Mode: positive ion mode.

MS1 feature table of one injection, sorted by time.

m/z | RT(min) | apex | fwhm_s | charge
843.438 | 5.78 | 1.4e3 | 18 | -
550.852 | 5.81 | 2.7e3 | 41 | -
818.898 | 5.81 | 2.6e3 | 17 | -
611.277 | 5.81 | 2.3e3 | 17 | -
223.554 | 5.81 | 1.6e3 | 18 | -
844.459 | 5.84 | 5.2e3 | 26 | -
984.313 | 5.84 | 3.8e3 | 22 | -
1217.518 | 5.84 | 3.4e3 | 12 | -
1103.745 | 5.84 | 1.6e3 | 12 | -
377.033 | 5.84 | 1.6e3 | 27 | -
309.004 | 5.90 | 1.6e4 | 10 | -
305.138 | 5.90 | 2.5e3 | 22 | -
1126.608 | 5.90 | 1.6e3 | 12 | -
609.783 | 5.90 | 1.5e3 | 12 | -
1103.622 | 5.90 | 1.3e3 | 9 | -
267.946 | 5.90 | 1.2e3 | 29 | -
1233.551 | 5.93 | 3.2e3 | 26 | -
117.590 | 5.93 | 2.3e3 | 19 | -
608.266 | 5.96 | 2.3e3 | 31 | -
304.629 | 5.96 | 2.0e3 | 14 | -
1139.582 | 5.96 | 1.8e3 | 20 | -
812.924 | 5.96 | 1.2e3 | 10 | -
311.001 | 6.01 | 1.8e4 | 8 | -
117.590 | 6.01 | 2.9e3 | 19 | -
550.827 | 6.01 | 1.2e3 | 12 | -
609.219 | 6.01 | 1.2e3 | 14 | -
1362.767 | 6.04 | 3.8e3 | 33 | -
376.043 | 6.04 | 3.1e3 | 12 | -
117.590 | 6.04 | 2.8e3 | 115 | -
310.995 | 6.04 | 2.1e3 | 8 | -
236.184 | 6.07 | 2.7e4 | 37 | -
311.005 | 6.10 | 2.2e3 | 21 | -
309.986 | 6.10 | 2.0e3 | 10 | -
380.032 | 6.16 | 3.1e4 | 9 | -
385.145 | 6.18 | 2.4e4 | 10 | -
284.080 | 6.18 | 2.2e4 | 8 | -
519.160 | 6.18 | 1.7e4 | 15 | -
162.558 | 6.22 | 3.7e4 | 8 | -
258.110 | 6.22 | 3.0e4 | 12 | -
191.102 | 6.25 | 3.3e4 | 4 | -
